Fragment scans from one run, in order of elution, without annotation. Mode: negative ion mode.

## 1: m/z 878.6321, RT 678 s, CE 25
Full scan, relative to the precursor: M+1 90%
strong (>30%): 327.2347 357.2812 818.6097
medium (5-30%): 158.9143 191.1564 688.7321 711.0381

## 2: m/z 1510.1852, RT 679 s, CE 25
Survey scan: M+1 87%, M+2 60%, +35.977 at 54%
strong (>30%): 255.2336 281.2482 704.5648 730.5818
medium (5-30%): 113.0952 214.2862 301.9502 301.9634 305.2486 498.2485 694.1463 863.5052 1091.8585

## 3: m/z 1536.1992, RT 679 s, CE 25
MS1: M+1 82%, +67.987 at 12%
strong (>30%): 281.2495 730.5782
medium (5-30%): 253.2177 255.2336 466.3317
weak (<5%): 790.5930

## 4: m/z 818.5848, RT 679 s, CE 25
strong (>30%): 281.2495 282.2529 283.2589 758.5942
medium (5-30%): 255.2337 267.2333 269.2498 295.2646 301.2172 355.2655 818.5745
weak (<5%): 303.2342 493.3559 494.3487 757.5974

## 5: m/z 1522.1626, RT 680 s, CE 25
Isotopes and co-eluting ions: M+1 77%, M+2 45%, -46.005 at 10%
strong (>30%): 357.2812 776.5619
medium (5-30%): 255.2343 281.2491 303.2339 305.2516 327.2332 331.2651 436.2850 716.5640 730.5817 750.5490
weak (<5%): 283.2439

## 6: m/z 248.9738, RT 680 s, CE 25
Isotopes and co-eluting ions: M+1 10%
strong (>30%): 248.9738
weak (<5%): 213.6754

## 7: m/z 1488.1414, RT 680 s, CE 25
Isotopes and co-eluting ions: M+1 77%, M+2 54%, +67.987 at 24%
strong (>30%): 279.2340 281.2496 283.2648 742.5435
medium (5-30%): 97.0196 253.2167 255.2341 307.2661 309.9904 401.3793 674.5121 786.8285 1238.5681 1401.0763
weak (<5%): 339.1704

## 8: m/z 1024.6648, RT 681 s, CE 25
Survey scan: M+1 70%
strong (>30%): 1024.6660
weak (<5%): 79.1660 81.1572 222.4059 257.7247

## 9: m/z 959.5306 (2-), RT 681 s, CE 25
strong (>30%): 87.0080 290.0895
medium (5-30%): 84.2235 119.6867 126.0547 142.0507 180.5099 207.7597 291.0929 582.6621 677.4963 892.5891 959.5278

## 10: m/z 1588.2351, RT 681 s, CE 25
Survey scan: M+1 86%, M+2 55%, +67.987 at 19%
strong (>30%): 281.2496 756.5944
medium (5-30%): 255.2353 282.2522 303.2363 774.5447
weak (<5%): 80.5681 96.9600 119.2280 124.9717 138.0714 449.4742 497.4116 551.9083 719.2117

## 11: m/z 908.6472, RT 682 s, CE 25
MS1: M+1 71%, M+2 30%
strong (>30%): 112.9849 255.2337 281.2500 359.2980 848.6177
medium (5-30%): 82.0067 190.8151 219.0473 309.2821 331.2673 385.3136 671.0162 703.0645

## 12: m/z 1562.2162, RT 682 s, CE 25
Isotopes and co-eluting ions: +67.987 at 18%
strong (>30%): 281.2494 730.5765 756.5953
medium (5-30%): 253.2193 255.2333 301.9037 329.2539 492.3459
weak (<5%): 282.2532 466.3359

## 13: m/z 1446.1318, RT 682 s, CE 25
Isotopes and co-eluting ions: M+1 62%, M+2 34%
strong (>30%): 255.2337 281.2496 700.5311
medium (5-30%): 436.2859 674.5131
weak (<5%): 227.2023

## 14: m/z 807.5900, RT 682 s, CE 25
strong (>30%): 255.2337 281.2502 329.2495 330.2530 747.5743
medium (5-30%): 78.9794 112.9375 115.8424 256.2378 269.2501 270.2520 282.2539 283.2635 284.2679 285.2584 286.2600 303.2329 313.2928 357.2792 358.2849 494.3625 757.5929

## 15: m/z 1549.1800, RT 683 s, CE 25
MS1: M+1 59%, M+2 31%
strong (>30%): 281.2498 357.2805
medium (5-30%): 91.1742 95.8426 112.2951 147.0448 248.6600 255.2335 282.2540 327.2343 358.2852 365.9117 368.7549 405.5881 429.4683 462.3651 776.5643 777.5663 803.5763 821.5594 1163.5070 1522.9364

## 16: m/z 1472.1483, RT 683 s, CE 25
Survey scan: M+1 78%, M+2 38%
strong (>30%): 255.2336 281.2494 700.5319
medium (5-30%): 436.2840 462.3025 701.5361
weak (<5%): 256.2376 281.2143 282.2526 305.2489

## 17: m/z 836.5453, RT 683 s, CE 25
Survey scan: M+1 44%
strong (>30%): 281.2494 283.2648 305.2495 307.2650 768.5579
medium (5-30%): 140.0114 255.2343 700.5287 730.5806 776.5712
weak (<5%): 281.2820 303.2339

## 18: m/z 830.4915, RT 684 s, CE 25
strong (>30%): 281.2496 830.4882
medium (5-30%): 255.2337 279.2338 520.2386 546.2499 770.5731
weak (<5%): 411.2075

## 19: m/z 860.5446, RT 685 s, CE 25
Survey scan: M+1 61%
strong (>30%): 112.9851 283.2651 329.2494 792.5582
medium (5-30%): 114.8736 122.9598 231.2100 281.2489 285.2604 357.2783 480.3138 545.9926

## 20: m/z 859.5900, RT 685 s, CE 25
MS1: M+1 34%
strong (>30%): 112.9850
medium (5-30%): 91.0709 113.8825 269.8616 273.7225 297.8880 305.2494 306.2527 307.2554 340.8213 732.0750 799.6034

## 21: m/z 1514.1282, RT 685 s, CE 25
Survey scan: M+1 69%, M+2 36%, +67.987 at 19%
strong (>30%): 255.2334 281.2491 305.2490 700.5280 768.5555
medium (5-30%): 82.4640 120.8601 197.8150 263.3394 282.2533 283.2664 301.8988 307.2650 544.8590 701.5372 711.0172 784.1553 904.7937 1410.7367

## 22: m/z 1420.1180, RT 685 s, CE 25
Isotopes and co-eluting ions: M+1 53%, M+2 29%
strong (>30%): 255.2336 281.2496 674.5202
medium (5-30%): 126.8837 256.2371 436.2848 585.3527 695.7596 700.5311

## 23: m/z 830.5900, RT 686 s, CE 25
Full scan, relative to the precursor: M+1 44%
strong (>30%): 281.2494
medium (5-30%): 255.2339 279.2336 411.2079 520.2383 546.2546 770.5739
weak (<5%): 164.9267 223.9643

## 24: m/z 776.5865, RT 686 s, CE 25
strong (>30%): 255.2336 269.2494 329.2495 357.2811 716.5620
medium (5-30%): 253.2179 283.2413 303.2342 327.2343 331.2655 418.2740 436.2870 464.3154 466.3314 478.3326
weak (<5%): 446.3060

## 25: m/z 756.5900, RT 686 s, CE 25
strong (>30%): 281.2495
medium (5-30%): 267.2338 295.2651 307.2651

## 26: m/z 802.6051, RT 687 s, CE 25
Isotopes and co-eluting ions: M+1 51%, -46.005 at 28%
strong (>30%): 281.2496 357.2812 742.5784
medium (5-30%): 269.2493 478.3316

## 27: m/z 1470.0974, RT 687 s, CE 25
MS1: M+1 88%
strong (>30%): 255.2334 281.2497 305.2497 700.5319 768.5580
medium (5-30%): 283.2655 307.2664 436.2837
weak (<5%): 140.0115

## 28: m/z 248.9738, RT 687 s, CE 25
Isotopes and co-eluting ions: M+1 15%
strong (>30%): 248.9739
weak (<5%): 143.8313

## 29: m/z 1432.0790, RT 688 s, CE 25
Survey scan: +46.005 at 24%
strong (>30%): 281.2495
medium (5-30%): 255.2337 267.2336 269.2494 283.2632 700.5316 730.5432
weak (<5%): 295.2656 436.2853

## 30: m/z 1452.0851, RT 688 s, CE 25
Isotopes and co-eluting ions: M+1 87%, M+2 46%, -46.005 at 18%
strong (>30%): 281.2495 303.2340 700.5305 750.5471
medium (5-30%): 255.2334 259.2447 282.2537 436.2864 464.3165

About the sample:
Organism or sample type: Homo sapiens
Instrument: ABI Sciex 6600 TripleTOF
Preparation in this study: Cells washed with PBS, extracted with cold methanol/acetonitrile (1:1), dried, redissolved in acetonitrile/water; HILIC (BEH Amide) with ammonium acetate/hydroxide and acetonitrile gradient; AB Sciex 6600 TripleTOF, positive and negative modes.
Material: Cultured cells
Genotype: wild type
Strain: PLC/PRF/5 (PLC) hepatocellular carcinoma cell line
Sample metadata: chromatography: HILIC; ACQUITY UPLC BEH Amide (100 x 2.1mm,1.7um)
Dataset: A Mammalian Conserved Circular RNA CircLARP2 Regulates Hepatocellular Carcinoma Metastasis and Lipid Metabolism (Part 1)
